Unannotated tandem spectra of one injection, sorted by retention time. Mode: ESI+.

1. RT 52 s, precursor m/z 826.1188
# above 30% of base peak
622.0288, 188.0703
# 10-30%
623.0312, 205.0979
# below 10%
189.0739

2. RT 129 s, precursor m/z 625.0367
# above 30% of base peak
622.0299, 623.0325
# 10-30%
540.0069
# below 10%
558.0179, 477.9920

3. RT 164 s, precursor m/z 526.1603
# above 30% of base peak
106.0650, 174.0575, 307.1123, 324.1363, 160.0416, 189.0709
# 10-30%
147.0912, 191.0843, 128.0536, 333.0898, 175.0872, 264.0982, 201.0648, 308.1129, 259.0696, 173.0731, 279.1187, 220.1114, 213.0684, 350.1151, 132.0436, 262.0904, 175.0607, 151.0898
# below 10%
261.1024, 216.0828, 148.0958, 209.0934

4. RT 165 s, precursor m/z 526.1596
# above 30% of base peak
106.0653, 174.0586, 307.1105, 324.1373, 175.0864, 160.0426
# 10-30%
189.0701, 147.0919, 333.0911, 191.0834, 279.1144, 201.0661, 128.0528, 259.0710, 264.0989, 220.1077, 151.0864, 261.1037, 262.0928, 308.1110, 173.0712, 350.1136, 325.1398, 132.0819
# below 10%
213.0634, 164.0698, 218.0957, 107.0701

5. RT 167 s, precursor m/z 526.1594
# above 30% of base peak
106.0647, 174.0583, 324.1370, 307.1106, 175.0865, 160.0431
# 10-30%
189.0698, 147.0912, 264.0975, 333.0894, 201.0665, 128.0520, 191.0842, 259.0716, 279.1174, 350.1169, 261.1050, 220.1061, 173.0710, 134.0603, 308.1144, 325.1382, 192.0662, 262.0933
# below 10%
151.0869, 216.0842, 213.0668, 146.0612

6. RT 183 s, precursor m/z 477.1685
# above 30% of base peak
214.0318
# 10-30%
215.0361, 256.0791, 86.0953
# below 10%
477.1673

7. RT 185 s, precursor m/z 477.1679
# above 30% of base peak
214.0321
# 10-30%
215.0355, 256.0783, 86.0963
# below 10%
216.0292

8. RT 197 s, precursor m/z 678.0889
# above 30% of base peak
136.0756, 274.0916, 299.1390, 327.1300, 292.1023
# 10-30%
197.0446, 129.1016, 167.0334, 138.0552, 214.0674, 186.0829, 204.0854, 121.0321, 242.1500, 256.0799, 144.0652, 232.0818, 240.0979, 300.1478, 257.1638, 215.0541, 126.0569, 328.1429, 151.0426
# below 10%
227.1035, 187.0812, 226.1519, 150.0540

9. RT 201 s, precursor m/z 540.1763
# above 30% of base peak
106.0651, 333.0903, 201.0656, 160.0433, 259.0710, 200.0370
# 10-30%
264.0975, 178.0862, 213.0618, 334.0964, 220.1055, 206.0821, 223.1074, 173.0705, 249.0895, 365.1149, 232.0655, 233.0912, 217.0617, 241.0597, 132.0465, 287.0795, 382.1474
# below 10%
218.0269, 305.0971, 179.0897, 285.1223, 185.0655

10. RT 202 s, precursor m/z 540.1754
# above 30% of base peak
106.0650, 333.0901, 201.0656, 259.0707, 160.0415
# 10-30%
178.0861, 206.0806, 173.0705, 200.0373, 264.0981, 223.1062, 213.0662, 249.0901, 232.0632, 132.0439, 241.0612, 146.0612, 220.1085, 334.0909
# below 10%
233.0892, 285.1241, 365.1187, 202.0680, 287.0846, 260.0747, 382.1399, 247.0751, 107.0683

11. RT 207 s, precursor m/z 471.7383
# above 30% of base peak
296.1511, 110.0714, 324.1437, 306.1196, 159.0901
# 10-30%
132.1011, 195.0882, 169.0775, 325.1504, 170.0588, 165.0774, 86.0949, 435.1700, 279.1242, 307.1196, 297.1526, 316.1286, 216.1021, 251.1254, 453.1862
# below 10%
368.1132, 152.0843, 357.1448, 225.0939, 217.1031, 173.1192, 252.1288, 132.0809

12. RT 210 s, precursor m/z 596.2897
# above 30% of base peak
263.1376, 155.0808, 110.0709, 213.0880, 310.1428, 143.1185
# 10-30%
185.0927, 127.0859, 464.2155, 350.1469, 264.1411, 312.1541, 252.1306, 415.2061, 372.1721, 492.2149, 273.1329, 421.1818, 352.1271, 86.0976, 235.1191, 443.2094, 171.1122, 409.2041
# below 10%
400.1970, 311.1464, 236.0764, 136.0751

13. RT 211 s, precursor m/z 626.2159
# above 30% of base peak
623.0312, 624.0312
# 10-30%
541.0059
# below 10%
622.0272, 106.0657, 160.0418, 559.0210, 542.0009, 476.9828, 333.0855

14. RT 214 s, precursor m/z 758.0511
# above 30% of base peak
263.1375, 173.1286, 655.3826, 464.2147
# 10-30%
627.3806, 264.1439, 110.0685, 656.3865, 542.3035, 372.1672, 310.1382, 201.1260, 155.0855, 381.1991, 227.1172, 382.1882, 527.7408, 240.1391, 465.2218, 213.0852, 492.2152, 184.0734, 284.1590, 655.2880
# below 10%
235.1219, 656.2721, 280.1422, 528.2444

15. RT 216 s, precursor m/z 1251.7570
# above 30% of base peak
1251.7537, 136.0758
# 10-30%
1247.2405
# below 10%
1222.2561, 129.1048, 223.1175, 1229.9945, 120.0558, 1215.3108, 226.1139, 1222.6379, 1248.2679, 1182.0985, 622.0405, 1245.6707, 165.0621, 101.0737, 1192.8885, 385.1129, 487.1568, 227.0692, 444.2448, 356.1379, 1087.7028, 1189.8085, 1223.4978

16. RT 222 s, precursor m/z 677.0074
# above 30% of base peak
263.1384, 299.1703, 214.1552, 242.1505, 155.0803, 110.0712, 197.1277, 196.1449, 225.1266
# 10-30%
492.2193, 409.2037, 129.0653, 282.1454, 381.2155, 367.1644, 264.1415, 127.0858, 281.1558, 394.2450, 213.0876, 366.2522, 310.1349, 263.1049, 464.2093, 350.1448, 185.0911, 265.1455, 367.2492

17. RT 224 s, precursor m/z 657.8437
# above 30% of base peak
263.1395, 110.0702
# 10-30%
155.0811, 129.1021, 213.0865, 492.2203, 350.1445, 264.1401, 86.0974, 310.1450, 157.0964, 127.0879
# below 10%
312.1596, 240.1476, 367.1612, 197.1654, 421.1898, 314.1392, 352.1216, 280.1370, 201.1242, 263.0905, 464.2066, 273.1344, 185.0917, 655.2860, 381.2066, 418.2058

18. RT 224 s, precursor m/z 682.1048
# above 30% of base peak
263.1387, 155.0813, 110.0713
# 10-30%
254.1502, 310.1416, 213.0876, 464.2147, 127.0853, 264.1384, 415.2008
# below 10%
381.2134, 492.2175, 350.1442, 421.1781, 352.1255, 655.2907, 622.0264, 235.1176, 409.2033, 226.1583, 443.2006, 185.0905, 629.3356, 312.1544, 372.1695, 498.2701, 382.1906, 423.1686

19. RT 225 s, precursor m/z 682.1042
# above 30% of base peak
263.1381, 155.0809, 110.0714, 254.1504
# 10-30%
310.1395, 464.2112, 264.1413, 213.0882, 492.2206, 127.0855, 350.1401, 655.2812, 226.1543, 352.1262
# below 10%
421.1815, 322.1472, 367.1588, 400.1945, 156.0812, 339.2371, 409.2079, 235.1199, 252.1375, 622.0173, 443.2010, 209.1040, 465.2110, 415.1992

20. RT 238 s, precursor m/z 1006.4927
# above 30% of base peak
1006.4933, 263.1383, 808.8795, 809.3790, 395.2258, 367.2328
# 10-30%
809.8799, 464.2129, 731.8408, 732.3406, 563.2796, 155.0818, 110.0717, 400.1950, 264.1418, 549.2988
# below 10%
86.0966, 810.3824, 418.2071, 409.2078, 678.3163, 396.2291, 677.8124, 792.3461, 310.1403, 732.8422, 368.2357, 875.4263

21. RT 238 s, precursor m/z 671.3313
# above 30% of base peak
263.1382, 155.0824, 110.0708
# 10-30%
225.1232, 310.1401, 213.0852, 127.0852, 409.2057, 464.2117, 264.1428, 492.2187, 197.1261, 367.1617, 367.2317, 421.1797
# below 10%
350.1463, 372.1642, 443.2016, 381.2144, 252.1340, 86.0960, 282.1450, 382.1907, 655.2866, 254.1520, 466.2303, 400.1956, 563.2762

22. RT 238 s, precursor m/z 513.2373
# above 30% of base peak
110.0710, 412.7017, 448.6966
# 10-30%
136.0775, 263.1393, 301.1344, 449.1910
# below 10%
413.2068, 197.1306, 111.0744, 225.1075, 235.1184, 137.0798, 364.1798, 213.0879, 372.1726, 322.1555, 264.1418, 262.1264, 301.1009, 407.1623, 354.1505, 395.1647, 190.0598, 400.1619, 377.6860, 83.0610, 492.2080

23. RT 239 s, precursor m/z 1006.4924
# above 30% of base peak
263.1374, 1006.4893, 395.2258, 367.2307, 808.8695
# 10-30%
464.2086, 155.0820, 563.2715, 809.3699, 110.0712, 264.1403, 400.1959, 809.8685, 409.2036, 732.3337, 86.0966, 792.3391, 396.2246, 310.1400, 418.2064, 549.2995
# below 10%
731.8428, 382.1826, 143.1158, 368.2318, 705.3354, 564.2843, 842.3898

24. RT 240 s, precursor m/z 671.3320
# above 30% of base peak
263.1365, 155.0817, 110.0712
# 10-30%
127.0866, 213.0862, 225.1203, 310.1422, 143.1190, 264.1437, 367.2408, 252.1407, 372.1605, 409.2165, 492.2284, 443.2039, 197.1295, 367.1610, 381.2193, 464.2340
# below 10%
418.2005, 400.2028, 312.1508, 579.2201, 350.1497, 421.1981, 369.1689, 273.1349, 655.2843

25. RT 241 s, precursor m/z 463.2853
# above 30% of base peak
203.0702, 463.2891, 288.1604
# below 10%
289.1635, 137.0568, 204.0747, 175.0762, 203.0306, 182.9568

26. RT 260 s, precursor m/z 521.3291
# above 30% of base peak
521.3268
# below 10%
153.0581, 160.0827, 331.2314

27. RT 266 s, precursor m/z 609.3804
# above 30% of base peak
609.3815
# below 10%
173.1314, 438.8850, 197.0217, 445.1582

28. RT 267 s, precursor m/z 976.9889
# above 30% of base peak
339.2015, 852.3719, 514.1787, 211.1463, 340.2060
# 10-30%
636.3665, 277.1201, 213.0877, 284.1288, 120.0824, 803.4326, 187.0722, 452.2957, 853.3870, 228.1640, 622.3226, 298.1727, 352.1526, 205.0801, 183.1496, 443.1450, 515.1750, 749.4514, 440.2477, 599.3552, 261.1651, 724.3084, 854.3922

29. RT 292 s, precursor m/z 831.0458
# above 30% of base peak
343.2069
# 10-30%
187.1449, 277.1185, 215.1414, 344.2081, 272.1758, 328.2165, 245.1292
# below 10%
146.0911, 247.1482, 216.1478, 219.1451, 329.2264, 217.1283, 86.0959, 129.1007, 358.2108, 326.1759, 427.2922, 188.1497, 258.1223, 229.1282, 359.2234, 506.2822, 120.0813, 136.0745, 604.3604, 504.2558

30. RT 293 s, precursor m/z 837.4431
# above 30% of base peak
343.2083, 187.1455
# 10-30%
215.1391, 272.1754, 344.2121, 217.1323, 254.1556, 328.2272, 120.0818, 245.1267, 326.1833, 277.1148
# below 10%
325.2010, 188.1434, 393.2049, 133.0619, 239.1143, 685.3849, 644.0101, 159.0916, 327.1808, 793.0875, 101.0693, 261.1573, 228.1384, 358.2000, 638.3229, 191.1194

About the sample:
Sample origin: Homo sapiens
Acquired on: maXis
Material: plasma
Data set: S aureus infection biomarkers
